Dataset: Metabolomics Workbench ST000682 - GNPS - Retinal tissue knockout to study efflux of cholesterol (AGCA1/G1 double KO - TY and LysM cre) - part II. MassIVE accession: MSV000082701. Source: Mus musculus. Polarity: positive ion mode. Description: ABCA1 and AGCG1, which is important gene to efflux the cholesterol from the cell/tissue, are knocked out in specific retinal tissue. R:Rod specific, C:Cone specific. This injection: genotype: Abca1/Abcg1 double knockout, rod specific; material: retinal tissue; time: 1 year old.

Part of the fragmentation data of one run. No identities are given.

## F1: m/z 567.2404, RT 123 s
"m/z","intensidad"
"59.062","13.0"
"125.000","2.2"
"184.073","37.2"
"327.290","4.4"
"433.269","1.4"
"492.345","17.1"
"510.355","100.0"
"526.238","2.6"
"567.238","55.4"

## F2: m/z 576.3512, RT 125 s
"m/z","intensidad"
"88.113","33.8"
"119.086","5.9"
"455.138","1.9"
"456.138","4.1"
"509.189","2.3"
"512.204","3.5"
"526.434","5.0"
"531.276","10.3"
"547.273","18.1"
"553.258","100.0"

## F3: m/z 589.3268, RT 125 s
"m/z","intensidad"
"59.063","13.0"
"531.271","3.3"
"547.267","1.5"
"553.259","8.0"
"576.327","14.8"
"587.453","1.5"
"589.328","100.0"

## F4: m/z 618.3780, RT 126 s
"m/z","intensidad"
"88.113","22.8"
"531.273","1.5"
"576.328","0.8"
"589.329","33.8"
"601.327","5.2"
"616.398","0.5"
"618.380","100.0"

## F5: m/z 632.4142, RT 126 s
"m/z","intensidad"
"101.109","1.0"
"102.129","15.8"
"531.273","1.4"
"589.323","16.4"
"601.330","2.2"
"618.381","100.0"

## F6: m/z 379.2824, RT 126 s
"m/z","intensidad"
"135.117","12.8"
"137.127","5.3"
"149.134","10.1"
"191.180","100.0"
"204.083","4.4"
"232.077","22.9"
"250.087","47.1"
"289.252","24.3"
"362.206","6.2"
"379.283","9.0"

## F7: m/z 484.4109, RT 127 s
"m/z","intensidad"
"133.087","6.6"
"177.112","7.3"
"283.176","66.1"
"284.180","3.2"
"285.184","3.5"
"425.267","18.0"
"441.243","6.8"
"465.378","28.4"
"482.406","100.0"
"484.412","11.9"

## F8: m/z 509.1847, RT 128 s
"m/z","intensidad"
"147.020","9.9"
"165.032","6.9"
"321.029","44.4"
"377.092","100.0"
"433.155","62.5"
"453.125","6.0"
"465.381","5.1"
"482.406","19.6"
"489.217","56.6"
"509.188","35.2"

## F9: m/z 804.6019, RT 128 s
"m/z","intensidad"
"133.085","7.1"
"377.094","3.9"
"416.259","4.7"
"509.185","6.0"
"569.229","50.1"
"591.357","9.9"
"627.347","5.0"
"629.365","5.0"
"629.502","28.7"
"804.605","100.0"

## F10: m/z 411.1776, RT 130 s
"m/z","intensidad"
"133.064","20.2"
"195.122","72.0"
"314.205","10.0"
"328.182","5.1"
"332.222","10.0"
"355.279","11.4"
"377.326","100.0"
"394.354","56.5"
"397.204","32.3"
"397.307","5.6"

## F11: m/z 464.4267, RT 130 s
"m/z","intensidad"
"88.113","6.8"
"171.138","15.6"
"333.254","2.8"
"369.295","2.4"
"377.331","10.8"
"394.349","5.8"
"421.318","5.2"
"428.371","100.0"
"459.197","3.5"
"459.314","26.6"

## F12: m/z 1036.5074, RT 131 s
"m/z","intensidad"
"119.087","2.4"
"177.112","2.2"
"397.204","2.8"
"503.308","9.0"
"531.275","40.6"
"547.332","16.9"
"548.302","19.9"
"716.554","60.1"
"760.582","100.0"
"1036.505","15.6"

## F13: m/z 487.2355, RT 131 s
"m/z","intensidad"
"133.043","2.0"
"149.036","2.0"
"151.051","6.5"
"179.001","1.0"
"215.023","1.0"
"217.099","17.3"
"235.108","34.7"
"281.069","25.2"
"431.167","1.6"
"487.236","100.0"

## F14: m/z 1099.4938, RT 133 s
"m/z","intensidad"
"459.280","6.2"
"553.255","41.9"
"569.230","100.0"
"655.484","1.1"
"672.526","50.6"
"1083.529","17.7"
"1083.649","1.1"
"1083.782","1.1"
"1099.502","25.0"

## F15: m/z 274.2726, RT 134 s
"m/z","intensidad"
"57.073","5.3"
"59.063","6.3"
"121.024","2.6"
"137.134","1.4"
"149.023","86.1"
"163.019","3.0"
"173.132","12.2"
"205.013","3.3"
"205.026","1.7"
"274.276","100.0"

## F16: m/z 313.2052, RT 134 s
"m/z","intensidad"
"91.054","7.2"
"149.022","11.5"
"205.086","3.2"
"274.278","6.2"
"300.259","1.2"
"301.142","100.0"
"301.212","76.6"

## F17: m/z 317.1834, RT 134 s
"m/z","intensidad"
"149.023","14.6"
"205.086","2.8"
"274.276","6.0"
"301.141","100.0"
"301.212","62.8"
"301.292","1.9"
"313.144","3.0"
"313.175","1.2"
"313.204","12.3"
"317.186","11.0"

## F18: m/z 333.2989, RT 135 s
"m/z","intensidad"
"149.022","7.2"
"151.098","8.1"
"301.141","100.0"
"301.211","79.4"
"313.147","5.6"
"313.197","5.0"
"313.213","6.8"
"317.117","22.4"
"317.188","23.7"
"331.221","7.4"

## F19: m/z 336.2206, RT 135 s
"m/z","intensidad"
"295.195","20.0"
"301.140","93.3"
"301.214","77.9"
"313.137","8.7"
"313.206","100.0"
"317.113","16.8"
"317.184","10.4"
"331.218","49.3"
"333.187","7.3"
"333.223","6.9"

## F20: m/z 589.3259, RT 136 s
"m/z","intensidad"
"59.063","16.1"
"133.087","1.5"
"177.112","1.8"
"311.258","1.7"
"371.229","17.3"
"553.256","9.2"
"567.449","2.1"
"573.418","2.3"
"584.477","51.9"
"589.329","100.0"

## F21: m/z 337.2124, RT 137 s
"m/z","intensidad"
"59.063","100.0"
"256.991","2.5"
"277.174","2.9"
"311.181","3.5"
"311.255","58.8"
"311.295","2.5"
"314.200","4.7"
"322.172","2.8"
"322.207","2.9"
"322.274","60.7"

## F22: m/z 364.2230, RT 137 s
"m/z","intensidad"
"151.095","9.1"
"311.257","100.0"
"314.210","20.1"
"322.271","73.4"
"332.225","15.4"
"337.138","9.2"
"337.227","21.2"
"337.251","9.5"
"337.282","9.0"
"364.225","9.1"

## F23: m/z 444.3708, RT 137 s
"m/z","intensidad"
"59.063","7.4"
"149.024","9.1"
"313.207","26.8"
"331.215","18.5"
"377.200","22.4"
"386.398","100.0"
"391.287","11.7"
"395.216","5.7"
"437.191","95.0"
"444.374","8.1"

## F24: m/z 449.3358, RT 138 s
"m/z","intensidad"
"59.063","17.3"
"313.207","38.7"
"331.211","14.0"
"377.205","19.9"
"386.401","99.6"
"391.286","18.5"
"391.322","9.4"
"395.206","9.4"
"437.194","100.0"
"444.360","15.3"

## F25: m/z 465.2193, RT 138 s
"m/z","intensidad"
"235.150","31.6"
"313.207","28.3"
"331.148","33.9"
"331.219","17.7"
"377.200","27.7"
"386.403","98.1"
"437.197","100.0"
"449.318","14.0"
"449.342","17.4"
"449.374","16.2"

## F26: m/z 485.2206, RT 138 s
"m/z","intensidad"
"220.125","28.0"
"235.147","60.7"
"313.204","31.1"
"331.146","51.8"
"331.224","30.2"
"386.399","100.0"
"429.155","29.4"
"437.196","93.5"
"465.357","30.0"
"485.217","95.2"

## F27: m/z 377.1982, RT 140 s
"m/z","intensidad"
"149.023","42.1"
"151.095","24.3"
"300.290","22.7"
"313.204","62.5"
"331.213","34.7"
"333.298","41.0"
"350.327","26.0"
"355.230","12.3"
"355.285","100.0"
"377.198","26.4"

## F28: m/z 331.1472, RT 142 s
"m/z","intensidad"
"149.023","100.0"
"189.126","16.5"
"205.099","7.4"
"220.124","44.4"
"235.149","45.4"
"236.121","9.0"
"289.258","62.5"
"306.224","7.7"
"306.303","9.5"
"331.145","35.6"

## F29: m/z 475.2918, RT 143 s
"m/z","intensidad"
"135.079","25.2"
"220.126","41.8"
"235.149","26.5"
"289.259","27.9"
"313.206","16.5"
"331.143","28.3"
"331.211","20.5"
"331.232","16.6"
"415.208","100.0"
"415.288","14.3"

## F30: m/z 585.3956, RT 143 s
"m/z","intensidad"
"133.086","28.1"
"177.111","14.8"
"283.177","33.9"
"301.141","78.6"
"371.228","44.1"
"372.230","46.7"
"479.392","15.9"
"496.418","98.4"
"561.374","100.0"
"579.283","18.1"

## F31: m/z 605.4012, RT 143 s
"m/z","intensidad"
"283.176","4.9"
"301.142","11.3"
"371.228","16.3"
"372.231","16.7"
"496.423","17.7"
"561.378","19.5"
"568.452","4.8"
"585.395","7.2"
"585.476","100.0"
"605.399","29.2"

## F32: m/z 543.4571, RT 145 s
"m/z","intensidad"
"235.148","5.8"
"310.311","6.6"
"331.147","5.7"
"341.305","70.3"
"342.373","12.6"
"421.275","5.4"
"464.316","20.3"
"482.325","100.0"
"482.410","3.1"
"543.462","12.9"

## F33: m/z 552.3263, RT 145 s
"m/z","intensidad"
"88.112","16.5"
"310.310","5.8"
"331.144","8.3"
"341.305","68.9"
"342.375","12.5"
"464.314","22.1"
"482.326","100.0"
"543.281","6.0"
"543.458","34.2"
"552.326","47.6"

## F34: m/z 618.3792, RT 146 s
"m/z","intensidad"
"88.113","7.3"
"177.112","2.0"
"219.175","74.9"
"220.178","57.7"
"371.232","17.7"
"567.447","11.8"
"583.385","12.2"
"584.385","91.7"
"584.470","100.0"
"618.380","23.4"

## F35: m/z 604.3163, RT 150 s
"m/z","intensidad"
"239.148","4.4"
"419.188","2.5"
"435.365","4.8"
"452.395","11.6"
"457.350","78.8"
"553.257","100.0"
"604.317","23.6"

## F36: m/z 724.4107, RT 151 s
"m/z","intensidad"
"88.113","18.2"
"659.291","1.6"
"675.261","1.9"
"695.361","62.5"
"724.410","100.0"

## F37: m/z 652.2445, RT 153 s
"m/z","intensidad"
"337.022","4.7"
"393.085","2.9"
"411.178","2.8"
"413.326","2.0"
"525.185","10.4"
"531.271","41.3"
"581.243","48.3"
"589.329","100.0"
"589.430","1.7"
"635.289","4.5"

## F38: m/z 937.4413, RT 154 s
"m/z","intensidad"
"301.141","45.8"
"581.244","10.9"
"584.248","24.7"
"637.304","27.1"
"638.306","17.5"
"640.316","59.2"
"659.286","100.0"
"660.291","15.5"
"682.361","48.9"
"937.440","88.6"

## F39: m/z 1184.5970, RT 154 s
"m/z","intensidad"
"301.141","5.6"
"397.202","4.7"
"531.274","100.0"
"548.301","18.0"
"637.306","7.3"
"640.314","5.3"
"659.289","19.8"
"682.364","3.6"
"937.443","14.7"
"1184.604","48.2"

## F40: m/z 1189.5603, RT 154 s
"m/z","intensidad"
"397.201","5.4"
"411.182","2.8"
"531.275","100.0"
"548.299","11.0"
"553.255","47.0"
"637.307","6.3"
"659.286","6.1"
"937.440","6.2"
"1184.608","41.1"
"1189.559","40.3"

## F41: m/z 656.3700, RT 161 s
"m/z","intensidad"
"393.087","2.7"
"525.183","6.3"
"526.185","3.3"
"527.188","6.4"
"581.245","11.8"
"582.248","8.5"
"583.250","32.0"
"637.307","8.8"
"638.312","3.5"
"639.312","100.0"

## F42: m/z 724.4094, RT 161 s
"m/z","intensidad"
"88.113","16.2"
"659.287","0.6"
"695.362","40.0"
"722.102","0.6"
"724.412","100.0"

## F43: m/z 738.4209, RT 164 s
"m/z","intensidad"
"102.128","10.1"
"151.096","25.4"
"347.317","32.9"
"364.342","26.8"
"581.251","2.3"
"609.339","1.5"
"637.305","8.4"
"678.441","3.6"
"721.367","6.8"
"738.424","100.0"

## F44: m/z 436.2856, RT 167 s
"m/z","intensidad"
"181.026","11.2"
"353.194","7.9"
"353.266","100.0"
"353.341","19.1"
"363.173","8.4"
"377.129","6.0"
"395.141","7.9"
"419.255","76.6"
"419.374","9.9"
"436.284","39.8"

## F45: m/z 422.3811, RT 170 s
"m/z","intensidad"
"133.085","10.1"
"151.097","38.4"
"195.126","7.7"
"301.274","8.2"
"303.145","97.2"
"303.227","8.1"
"303.293","16.1"
"319.283","100.0"
"405.361","59.8"
"422.385","53.9"

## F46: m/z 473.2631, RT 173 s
"m/z","intensidad"
"59.063","26.5"
"149.024","62.7"
"294.316","32.1"
"301.142","44.4"
"312.328","19.3"
"358.296","40.2"
"358.364","32.2"
"391.286","27.0"
"466.329","100.0"
"473.264","21.8"

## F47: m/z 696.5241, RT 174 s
"m/z","intensidad"
"59.063","4.1"
"301.140","100.0"
"309.276","13.0"
"466.320","5.5"
"483.192","12.1"
"539.258","77.1"
"579.295","14.0"
"579.371","9.1"
"679.512","3.9"
"696.533","17.4"

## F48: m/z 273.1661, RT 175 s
"m/z","intensidad"
"59.062","100.0"
"118.088","9.7"
"129.085","40.8"

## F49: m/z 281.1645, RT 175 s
"m/z","intensidad"
"121.030","9.1"
"122.034","2.7"
"123.037","5.1"
"127.095","2.8"
"149.023","58.1"
"150.026","79.7"
"151.028","100.0"
"206.088","6.1"
"207.092","9.7"
"273.164","16.9"

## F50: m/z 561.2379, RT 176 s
"m/z","intensidad"
"301.141","2.6"
"355.074","2.0"
"371.101","3.0"
"383.331","9.6"
"419.187","1.7"
"420.190","2.4"
"537.439","5.0"
"554.260","100.0"
"554.467","12.9"
"561.240","25.6"

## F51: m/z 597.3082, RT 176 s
"m/z","intensidad"
"59.063","18.3"
"355.076","2.4"
"383.330","8.6"
"455.133","7.7"
"537.447","3.4"
"554.259","97.4"
"554.468","13.4"
"561.238","50.0"
"561.400","6.0"
"597.306","100.0"

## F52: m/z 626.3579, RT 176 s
"m/z","intensidad"
"88.113","11.5"
"383.329","1.9"
"455.140","8.9"
"554.262","44.8"
"554.472","6.0"
"561.237","26.8"
"561.414","2.5"
"597.306","100.0"
"597.459","2.1"
"626.363","47.2"

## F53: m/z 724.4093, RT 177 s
"m/z","intensidad"
"88.112","6.9"
"383.327","4.2"
"554.262","43.5"
"554.453","5.4"
"561.244","25.9"
"597.308","77.1"
"626.361","100.0"
"626.449","4.3"
"626.481","6.8"
"724.407","35.9"

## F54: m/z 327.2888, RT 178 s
"m/z","intensidad"
"98.982","4.8"
"128.955","3.0"
"149.024","100.0"
"174.988","6.4"
"251.010","6.5"
"292.982","4.5"
"310.309","4.3"
"317.121","12.8"
"317.157","4.7"
"317.226","4.0"

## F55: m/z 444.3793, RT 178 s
"m/z","intensidad"
"59.062","53.1"
"276.263","13.8"
"311.298","34.4"
"327.079","9.6"
"366.272","11.8"
"370.366","21.4"
"413.269","100.0"
"413.312","22.0"
"413.335","12.0"
"444.373","21.4"

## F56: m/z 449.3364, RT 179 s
"m/z","intensidad"
"59.062","100.0"
"311.297","36.5"
"327.079","24.0"
"366.280","22.3"
"370.364","28.3"
"413.261","89.4"
"413.287","23.7"
"413.316","27.4"
"444.379","39.8"
"449.331","36.5"

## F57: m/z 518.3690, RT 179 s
"m/z","intensidad"
"159.064","100.0"
"366.264","20.0"
"370.379","32.5"
"371.366","18.4"
"381.304","62.5"
"413.269","78.1"
"441.324","21.3"
"449.337","34.8"
"478.387","35.2"
"518.367","43.9"

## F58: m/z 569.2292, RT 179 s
"m/z","intensidad"
"159.064","28.4"
"381.300","31.2"
"413.265","16.1"
"441.321","11.2"
"444.378","7.2"
"449.319","7.7"
"478.368","7.3"
"501.349","6.9"
"518.369","17.0"
"569.231","100.0"

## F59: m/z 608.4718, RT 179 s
"m/z","intensidad"
"159.065","10.8"
"309.278","19.7"
"370.373","5.9"
"381.300","19.1"
"413.269","15.3"
"518.368","8.8"
"569.231","100.0"
"569.401","22.6"
"591.440","5.7"
"608.473","43.1"

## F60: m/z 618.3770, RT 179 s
"m/z","intensidad"
"88.113","55.1"
"309.280","54.9"
"381.302","19.5"
"413.273","12.5"
"518.391","7.9"
"569.230","100.0"
"569.404","25.5"
"591.464","9.6"
"608.473","66.6"
"618.377","57.5"
